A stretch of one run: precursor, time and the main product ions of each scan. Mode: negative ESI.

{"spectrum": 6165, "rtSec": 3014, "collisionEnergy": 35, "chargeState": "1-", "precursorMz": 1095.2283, "msms": [[1077.380,999],[1050.727,267],[1048.387,420],[1036.342,610],[1034.350,247],[1022.227,250],[989.306,668],[814.220,219],[681.032,235],[579.545,780]]}

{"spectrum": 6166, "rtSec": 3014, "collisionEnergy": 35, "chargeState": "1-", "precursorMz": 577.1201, "msms": [[516.973,999],[473.007,53],[409.001,785],[401.007,51],[383.024,514],[365.040,70],[341.020,49],[323.064,81],[279.022,93],[261.107,130],[235.123,119],[217.200,52],[215.008,52],[207.129,46],[193.047,300],[167.098,65]]}

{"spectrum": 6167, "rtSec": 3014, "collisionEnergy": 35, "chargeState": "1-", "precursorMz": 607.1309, "msms": [[589.166,73],[563.261,71],[561.215,145],[547.046,999],[520.990,235],[503.059,61],[431.110,143],[413.053,444],[409.002,566],[371.142,93],[364.994,99],[353.212,86],[308.978,84],[265.071,206],[261.108,120],[215.028,65],[197.012,192],[193.079,227]]}

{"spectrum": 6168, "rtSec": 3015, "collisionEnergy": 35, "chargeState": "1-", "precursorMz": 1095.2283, "msms": [[1078.658,999],[1077.917,373],[1074.605,190],[1064.319,478],[1054.027,203],[1052.160,730],[1034.207,749],[1031.520,300],[1008.360,162],[995.750,152],[969.875,429],[943.707,933],[849.144,262],[826.887,523],[798.725,291],[723.200,245],[339.179,163],[327.925,543]]}

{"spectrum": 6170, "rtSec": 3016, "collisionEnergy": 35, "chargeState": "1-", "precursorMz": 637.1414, "msms": [[576.934,999],[532.828,58],[438.947,794],[431.162,140],[413.029,407],[394.892,117],[379.048,53],[371.048,87],[368.990,70],[353.150,95],[308.937,138],[291.130,302],[265.190,276],[263.096,53],[247.149,75],[237.148,72],[223.047,516],[197.020,149]]}

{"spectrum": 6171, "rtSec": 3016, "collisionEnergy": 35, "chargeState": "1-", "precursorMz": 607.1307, "msms": [[563.306,68],[561.114,84],[546.969,999],[521.121,102],[502.929,55],[431.065,93],[413.023,383],[408.954,579],[371.066,65],[369.001,46],[365.077,58],[353.040,66],[309.131,121],[265.121,157],[261.136,116],[237.103,58],[197.075,123],[193.106,240]]}

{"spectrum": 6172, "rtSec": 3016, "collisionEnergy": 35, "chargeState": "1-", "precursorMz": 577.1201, "msms": [[516.958,999],[473.061,45],[408.947,807],[401.127,52],[383.017,539],[364.977,77],[341.127,42],[323.159,73],[279.062,101],[261.184,123],[235.107,122],[217.105,41],[215.006,49],[207.159,46],[193.145,310],[166.966,60]]}

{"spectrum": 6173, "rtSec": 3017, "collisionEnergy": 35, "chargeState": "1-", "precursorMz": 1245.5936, "msms": [[1227.614,832],[1226.974,51],[1099.584,111],[1083.535,496],[1081.633,52],[983.568,999],[957.569,924],[939.442,86],[919.500,618],[901.510,149],[895.544,627],[767.552,99],[749.426,297],[631.426,67],[473.386,75],[453.337,76]]}

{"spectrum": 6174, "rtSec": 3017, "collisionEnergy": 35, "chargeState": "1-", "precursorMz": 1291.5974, "msms": [[1273.524,999],[1271.851,120],[1259.134,216],[1249.557,204],[1245.333,150],[1187.585,587],[1145.378,156],[1128.941,222],[1067.822,106],[1041.545,105],[1023.020,164],[1003.567,115],[994.910,150],[947.373,142],[879.770,267],[743.758,109],[738.809,120],[707.275,174]]}

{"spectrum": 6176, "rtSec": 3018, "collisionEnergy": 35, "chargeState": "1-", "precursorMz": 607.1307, "msms": [[589.401,58],[563.329,63],[547.028,999],[521.071,88],[431.035,106],[412.944,415],[409.020,851],[371.107,90],[365.065,93],[353.107,75],[349.140,56],[309.106,140],[265.045,199],[261.055,210],[237.104,60],[217.048,87],[197.129,142],[193.113,295]]}

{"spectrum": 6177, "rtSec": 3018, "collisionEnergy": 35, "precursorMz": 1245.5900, "msms": [[1227.468,999],[1099.660,143],[1083.625,477],[983.607,969],[957.522,778],[939.609,108],[919.523,434],[901.382,125],[895.422,519],[767.580,95],[749.502,313],[631.331,82],[473.481,109]]}

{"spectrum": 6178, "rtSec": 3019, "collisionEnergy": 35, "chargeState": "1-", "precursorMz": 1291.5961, "msms": [[1273.506,301],[1272.056,429],[1260.983,296],[1247.052,359],[1245.568,516],[1242.603,287],[1231.506,346],[1230.825,244],[1229.661,289],[1187.521,717],[1169.888,290],[1041.896,211],[975.339,197],[965.450,999],[893.852,321],[861.408,190],[747.665,432],[557.119,195]]}

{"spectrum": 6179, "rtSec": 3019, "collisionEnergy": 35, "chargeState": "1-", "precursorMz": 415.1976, "msms": [[373.342,999],[355.314,435],[193.183,69],[161.058,167],[142.889,61]]}

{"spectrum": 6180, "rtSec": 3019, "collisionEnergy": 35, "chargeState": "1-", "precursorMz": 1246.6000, "msms": [[1228.554,366],[1227.522,773],[1100.731,98],[1099.464,108],[1084.478,200],[1083.588,387],[984.465,370],[983.584,904],[958.655,431],[957.573,999],[920.600,159],[919.580,440],[896.480,233],[895.504,642],[767.466,104],[750.468,109],[749.426,350],[473.526,93]]}

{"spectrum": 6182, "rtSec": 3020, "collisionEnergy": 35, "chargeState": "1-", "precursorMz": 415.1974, "msms": [[373.301,999],[355.274,487],[193.168,79],[160.950,144],[142.934,79]]}

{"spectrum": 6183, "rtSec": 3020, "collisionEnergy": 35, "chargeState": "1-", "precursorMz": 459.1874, "msms": [[415.262,999]]}

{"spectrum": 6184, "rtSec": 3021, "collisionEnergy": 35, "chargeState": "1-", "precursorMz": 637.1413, "msms": [[620.703,68],[617.511,523],[616.622,999],[608.039,287],[578.094,260],[577.319,340],[535.587,144],[505.424,185],[457.430,57],[440.161,87],[438.925,71],[431.218,98],[353.067,76],[292.200,68],[291.087,57],[265.002,72],[224.134,62],[196.833,97]]}

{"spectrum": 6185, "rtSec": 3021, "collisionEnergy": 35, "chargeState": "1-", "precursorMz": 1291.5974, "msms": [[1273.481,696],[1270.485,101],[1249.674,308],[1238.535,199],[1231.497,431],[1205.334,210],[1196.149,101],[1187.662,999],[1169.995,168],[1159.582,153],[1117.606,244],[1041.404,121],[1025.349,220],[1023.752,102],[965.694,223],[920.284,184],[903.305,198],[787.535,99]]}

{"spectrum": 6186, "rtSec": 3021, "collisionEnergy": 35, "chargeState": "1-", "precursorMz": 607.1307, "msms": [[589.339,107],[563.349,135],[548.066,58],[546.995,999],[545.344,117],[463.274,70],[431.177,83],[412.970,447],[408.990,586],[371.083,74],[368.969,58],[364.981,65],[309.093,83],[265.184,198],[261.148,161],[217.149,55],[197.187,117],[193.108,171]]}

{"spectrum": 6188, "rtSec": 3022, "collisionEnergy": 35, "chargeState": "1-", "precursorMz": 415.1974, "msms": [[373.212,999],[355.261,522],[193.044,73],[160.896,163],[149.034,40],[142.907,53]]}

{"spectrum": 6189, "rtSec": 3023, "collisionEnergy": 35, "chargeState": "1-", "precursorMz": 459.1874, "msms": [[415.234,999]]}

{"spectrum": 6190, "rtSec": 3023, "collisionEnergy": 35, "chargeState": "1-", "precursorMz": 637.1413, "msms": [[617.516,95],[616.709,999],[607.762,166],[602.171,50],[577.989,364],[576.972,130],[535.717,103],[489.458,45],[440.048,218],[439.059,225],[414.114,157],[323.085,54],[292.288,49],[266.167,179],[265.144,158],[248.121,46],[224.009,68],[223.040,51]]}

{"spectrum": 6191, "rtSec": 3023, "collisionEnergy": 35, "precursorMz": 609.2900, "msms": [[547.844,80],[410.070,56],[403.155,999],[343.231,600],[313.108,80],[283.162,88],[241.097,438],[197.080,116]]}

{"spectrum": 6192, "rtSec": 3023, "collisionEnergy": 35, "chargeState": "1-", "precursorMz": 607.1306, "msms": [[589.242,222],[563.217,108],[548.063,162],[546.944,999],[502.912,92],[463.300,308],[430.945,103],[412.988,683],[409.893,83],[408.964,850],[371.218,102],[364.942,97],[353.130,154],[308.939,172],[265.106,256],[261.126,228],[197.057,231],[193.034,297]]}

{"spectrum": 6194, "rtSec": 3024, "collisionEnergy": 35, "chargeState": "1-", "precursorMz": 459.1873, "msms": [[415.217,999]]}

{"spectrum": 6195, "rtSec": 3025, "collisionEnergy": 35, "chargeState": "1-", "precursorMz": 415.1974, "msms": [[374.302,95],[373.229,999],[356.265,42],[355.224,457],[193.158,67],[160.834,159],[142.939,49]]}

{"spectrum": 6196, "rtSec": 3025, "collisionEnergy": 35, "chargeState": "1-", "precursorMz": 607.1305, "msms": [[563.393,91],[547.945,117],[546.928,999],[463.273,171],[431.064,91],[413.046,500],[410.057,58],[408.910,819],[371.091,83],[365.021,115],[308.995,140],[265.152,201],[261.128,227],[236.997,60],[217.152,59],[214.977,58],[197.103,145],[193.104,223]]}

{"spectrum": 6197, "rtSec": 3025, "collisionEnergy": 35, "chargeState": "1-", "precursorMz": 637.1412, "msms": [[617.332,264],[616.584,999],[608.483,116],[607.506,196],[583.786,60],[578.146,155],[577.406,183],[535.758,192],[440.076,84],[439.091,73],[431.308,54],[412.995,50],[292.220,50],[291.305,64],[265.117,95],[224.101,76],[222.976,121],[197.083,54]]}

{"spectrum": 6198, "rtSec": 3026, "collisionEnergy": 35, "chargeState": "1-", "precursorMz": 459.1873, "msms": [[416.237,999],[415.282,931],[254.990,49]]}

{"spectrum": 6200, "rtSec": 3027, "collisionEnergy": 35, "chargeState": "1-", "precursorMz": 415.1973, "msms": [[374.221,95],[373.191,999],[356.345,72],[355.223,402],[193.167,72],[160.886,180],[148.939,42],[143.014,44]]}

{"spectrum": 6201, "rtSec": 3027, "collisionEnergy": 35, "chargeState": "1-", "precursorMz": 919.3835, "msms": [[901.592,775],[900.519,999],[899.442,761],[882.828,98],[873.325,213],[860.672,159],[859.881,468],[842.077,408],[833.390,788],[787.500,550],[775.675,483],[769.741,123],[757.457,388],[751.081,160],[715.389,710],[661.406,133],[611.344,308],[513.420,178]]}

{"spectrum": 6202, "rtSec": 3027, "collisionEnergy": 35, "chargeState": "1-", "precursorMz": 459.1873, "msms": [[441.121,43],[416.335,999],[415.232,552],[413.169,43]]}

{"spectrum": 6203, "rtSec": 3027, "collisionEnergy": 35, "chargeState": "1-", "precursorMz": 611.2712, "msms": [[593.305,197],[551.464,341],[549.315,369],[404.273,142],[403.182,99],[387.258,999],[369.257,140],[344.150,51],[343.184,64],[241.119,58]]}

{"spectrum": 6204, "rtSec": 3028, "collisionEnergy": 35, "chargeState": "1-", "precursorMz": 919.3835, "msms": [[901.808,374],[897.290,912],[889.592,376],[888.468,722],[876.087,659],[858.568,774],[847.857,999],[810.612,819],[807.736,611],[713.638,315],[710.406,500],[606.305,784],[551.623,357],[519.540,315],[506.220,563],[504.195,189],[438.258,379],[408.353,232]]}

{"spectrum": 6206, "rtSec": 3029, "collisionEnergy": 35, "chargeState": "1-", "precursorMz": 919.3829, "msms": [[902.361,133],[901.448,230],[888.882,243],[875.589,711],[859.659,295],[821.900,385],[821.062,161],[819.622,916],[701.124,999],[697.249,313],[603.209,337],[595.109,159],[508.228,395],[484.239,154],[419.111,133],[366.898,694],[323.238,371]]}

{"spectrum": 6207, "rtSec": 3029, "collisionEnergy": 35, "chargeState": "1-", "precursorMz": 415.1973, "msms": [[374.311,200],[373.202,999],[356.281,114],[355.227,470],[193.142,62],[160.919,187],[148.870,60],[143.016,68]]}

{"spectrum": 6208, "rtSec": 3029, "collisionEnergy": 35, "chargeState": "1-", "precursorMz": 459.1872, "msms": [[416.247,794],[415.250,999],[256.157,55],[255.210,86]]}

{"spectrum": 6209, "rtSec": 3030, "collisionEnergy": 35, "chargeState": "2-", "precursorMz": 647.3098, "msms": [[625.596,98],[624.437,673],[623.807,999],[616.616,50],[615.363,57],[571.421,42]]}

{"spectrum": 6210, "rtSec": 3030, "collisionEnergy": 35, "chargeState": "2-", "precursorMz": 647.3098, "msms": [[624.400,999]]}

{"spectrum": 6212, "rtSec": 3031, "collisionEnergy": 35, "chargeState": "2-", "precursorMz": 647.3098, "msms": [[624.273,999]]}

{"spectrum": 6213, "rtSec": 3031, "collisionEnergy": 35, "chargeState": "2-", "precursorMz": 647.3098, "msms": [[624.382,999]]}

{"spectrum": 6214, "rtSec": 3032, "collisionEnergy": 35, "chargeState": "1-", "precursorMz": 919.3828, "msms": [[901.531,477],[858.302,130],[857.686,160],[855.624,419],[833.609,298],[817.285,174],[759.020,218],[741.618,188],[739.322,999],[697.122,98],[641.425,100],[595.604,113],[579.330,99],[557.309,89],[511.305,148],[473.333,155],[443.174,209],[340.858,268]]}

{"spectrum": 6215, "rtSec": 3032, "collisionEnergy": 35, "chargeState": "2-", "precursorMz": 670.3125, "msms": [[1250.748,68],[648.463,90],[646.894,999]]}

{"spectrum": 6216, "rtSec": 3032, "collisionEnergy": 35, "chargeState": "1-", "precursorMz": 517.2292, "msms": [[455.257,129],[415.253,342],[373.277,999]]}

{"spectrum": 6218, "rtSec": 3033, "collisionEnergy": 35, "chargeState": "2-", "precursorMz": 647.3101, "msms": [[624.353,999]]}

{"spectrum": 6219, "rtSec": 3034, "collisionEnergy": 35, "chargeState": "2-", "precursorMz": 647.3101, "msms": [[624.376,999]]}

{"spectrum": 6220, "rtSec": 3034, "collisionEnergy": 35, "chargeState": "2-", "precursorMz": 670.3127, "msms": [[1251.695,49],[1250.645,60],[652.693,57],[648.937,69],[647.541,88],[646.820,999],[633.749,44]]}

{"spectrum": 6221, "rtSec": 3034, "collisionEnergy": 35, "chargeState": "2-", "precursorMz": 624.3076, "msms": [[1088.630,450],[1087.529,999],[1070.565,45],[1069.649,116],[1044.797,61],[1043.484,46],[923.488,55],[615.348,52],[603.482,208],[602.574,830],[594.412,43],[593.528,415],[543.374,141],[520.355,44]]}

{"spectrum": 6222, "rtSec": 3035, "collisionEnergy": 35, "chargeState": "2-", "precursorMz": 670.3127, "msms": [[661.640,57],[652.589,73],[651.302,46],[649.450,58],[647.270,999],[627.457,134],[626.451,60],[611.700,54],[585.121,116],[573.600,51]]}

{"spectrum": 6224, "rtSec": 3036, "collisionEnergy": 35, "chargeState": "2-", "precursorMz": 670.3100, "msms": [[1250.671,92],[652.453,50],[651.263,57],[646.952,999],[632.063,53]]}

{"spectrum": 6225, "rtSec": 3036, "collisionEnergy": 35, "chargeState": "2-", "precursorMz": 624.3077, "msms": [[1088.657,415],[1087.556,999],[1069.702,88],[941.528,41],[615.363,99],[603.418,117],[602.608,453],[593.653,344],[543.370,77]]}

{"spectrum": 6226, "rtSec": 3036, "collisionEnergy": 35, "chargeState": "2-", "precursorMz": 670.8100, "msms": [[652.525,68],[651.098,49],[647.222,999],[627.349,62],[626.007,56],[584.797,49]]}

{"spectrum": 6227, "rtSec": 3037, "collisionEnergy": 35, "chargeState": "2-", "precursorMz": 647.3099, "msms": [[624.750,999]]}

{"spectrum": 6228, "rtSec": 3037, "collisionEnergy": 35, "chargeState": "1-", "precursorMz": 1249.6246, "msms": [[1231.651,607],[1231.026,100],[1187.549,999],[1103.543,247],[1059.544,82],[1043.298,60],[1041.628,733],[1025.436,126],[923.613,811],[905.406,189],[897.511,50],[879.564,458],[861.322,40],[847.591,52],[833.527,99],[765.556,220],[747.515,89],[603.546,85]]}

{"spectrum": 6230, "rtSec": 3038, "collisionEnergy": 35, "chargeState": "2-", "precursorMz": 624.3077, "msms": [[1088.589,385],[1087.544,999],[1070.528,40],[1069.510,95],[941.647,52],[615.526,71],[603.455,46],[602.573,449],[593.651,161],[543.502,145]]}

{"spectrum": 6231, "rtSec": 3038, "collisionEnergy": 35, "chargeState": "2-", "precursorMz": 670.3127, "msms": [[1251.685,45],[653.091,140],[652.338,56],[651.210,79],[647.298,999],[646.628,83],[632.091,52],[627.534,86],[626.356,60],[624.649,97],[617.511,46]]}

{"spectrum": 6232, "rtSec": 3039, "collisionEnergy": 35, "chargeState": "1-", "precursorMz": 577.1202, "msms": [[516.959,285],[515.242,211],[475.210,393],[433.196,999],[409.036,230],[382.995,168],[271.090,166],[261.178,57],[235.156,44],[193.005,103]]}

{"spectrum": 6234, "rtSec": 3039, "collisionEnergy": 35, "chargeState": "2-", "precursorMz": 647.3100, "msms": [[624.795,999]]}

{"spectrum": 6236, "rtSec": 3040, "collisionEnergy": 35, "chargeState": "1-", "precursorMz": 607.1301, "msms": [[546.957,999],[502.877,49],[431.035,96],[413.042,557],[408.984,737],[371.155,89],[368.937,74],[364.974,98],[353.022,91],[349.013,62],[309.079,117],[265.094,237],[261.142,194],[237.158,49],[217.084,63],[215.016,57],[197.125,194],[193.088,272]]}

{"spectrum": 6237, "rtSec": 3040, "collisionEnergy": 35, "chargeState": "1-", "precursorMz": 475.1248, "msms": [[271.079,999]]}

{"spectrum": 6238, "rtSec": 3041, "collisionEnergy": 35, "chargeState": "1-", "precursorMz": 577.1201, "msms": [[517.002,404],[515.243,259],[475.238,414],[433.197,999],[409.041,356],[383.091,225],[271.125,149],[261.154,59],[235.049,66],[193.130,117],[167.069,44]]}

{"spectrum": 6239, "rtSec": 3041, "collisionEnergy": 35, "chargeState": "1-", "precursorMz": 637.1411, "msms": [[616.475,199],[576.920,983],[532.727,165],[491.389,562],[438.932,972],[431.116,634],[413.020,999],[395.087,384],[368.942,267],[353.065,189],[335.093,143],[308.990,308],[291.138,964],[265.047,604],[247.122,171],[237.103,184],[223.151,619],[197.037,378]]}

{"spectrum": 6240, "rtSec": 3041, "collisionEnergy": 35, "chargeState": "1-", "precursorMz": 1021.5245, "msms": [[1006.132,687],[1003.152,963],[990.102,999],[977.386,433],[974.799,188],[933.132,309],[915.003,300],[847.520,176],[845.248,280],[825.292,286],[733.207,219],[709.632,205],[637.498,139],[634.554,375],[589.369,175],[532.062,688],[521.888,626],[404.995,159]]}

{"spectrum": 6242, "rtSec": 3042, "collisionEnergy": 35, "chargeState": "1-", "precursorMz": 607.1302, "msms": [[547.034,999],[503.096,79],[438.854,54],[431.056,102],[413.018,538],[408.898,997],[371.114,90],[368.813,56],[364.963,136],[353.133,100],[309.130,140],[265.039,324],[261.117,250],[237.184,104],[217.110,63],[214.943,58],[197.095,185],[193.110,330]]}

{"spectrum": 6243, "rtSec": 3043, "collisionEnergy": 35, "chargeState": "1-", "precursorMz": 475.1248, "msms": [[271.078,999]]}

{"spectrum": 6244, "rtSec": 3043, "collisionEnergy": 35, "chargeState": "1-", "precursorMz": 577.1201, "msms": [[517.054,609],[515.268,261],[475.244,454],[433.230,999],[409.023,482],[401.092,59],[383.034,267],[365.014,43],[341.098,46],[323.146,48],[279.018,46],[271.192,131],[261.119,76],[235.092,85],[217.041,41],[192.991,182],[166.938,57]]}

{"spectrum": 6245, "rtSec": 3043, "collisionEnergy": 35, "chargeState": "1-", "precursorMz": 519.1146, "msms": [[475.196,999]]}

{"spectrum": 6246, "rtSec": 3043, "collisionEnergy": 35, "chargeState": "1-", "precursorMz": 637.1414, "msms": [[577.010,999],[491.341,576],[438.928,648],[431.025,473],[413.022,949],[395.119,165],[379.240,115],[371.098,152],[368.945,153],[352.993,161],[309.047,203],[291.071,759],[265.159,670],[247.027,154],[237.048,191],[223.083,263],[205.012,113],[197.112,236]]}

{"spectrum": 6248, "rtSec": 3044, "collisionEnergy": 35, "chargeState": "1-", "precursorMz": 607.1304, "msms": [[546.974,999],[502.923,66],[431.167,117],[413.015,464],[408.945,913],[371.120,105],[368.974,57],[365.027,83],[353.216,111],[349.134,53],[308.882,108],[265.078,320],[261.087,230],[237.166,58],[217.090,60],[214.940,70],[197.114,191],[193.069,295]]}

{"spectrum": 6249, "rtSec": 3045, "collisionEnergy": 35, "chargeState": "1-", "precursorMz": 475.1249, "msms": [[271.073,999]]}

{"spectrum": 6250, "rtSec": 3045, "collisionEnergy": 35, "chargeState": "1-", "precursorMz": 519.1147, "msms": [[475.205,999]]}

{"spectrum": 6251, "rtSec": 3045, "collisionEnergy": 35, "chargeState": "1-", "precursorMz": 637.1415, "msms": [[592.295,130],[577.035,971],[491.315,872],[438.880,705],[431.063,640],[413.017,999],[395.025,270],[371.163,168],[369.085,139],[352.955,144],[335.212,146],[309.119,353],[291.046,841],[265.086,571],[247.030,234],[223.078,405],[205.148,142],[197.078,313]]}

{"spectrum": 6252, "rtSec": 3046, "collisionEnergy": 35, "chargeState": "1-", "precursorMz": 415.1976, "msms": [[373.327,322],[355.217,999],[271.158,43]]}

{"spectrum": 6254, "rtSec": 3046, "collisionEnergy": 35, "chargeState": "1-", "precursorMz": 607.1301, "msms": [[546.984,999],[503.049,52],[431.127,99],[413.028,388],[408.990,667],[369.061,61],[365.035,73],[353.133,64],[309.157,115],[265.094,217],[261.122,125],[217.153,58],[197.046,142],[193.089,205]]}

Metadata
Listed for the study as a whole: food metagenome, blank sample
Instrument: LTQ-FT (Thermo Fisher Scientific)
Run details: food: Tofu; organism: food metagenome
Project: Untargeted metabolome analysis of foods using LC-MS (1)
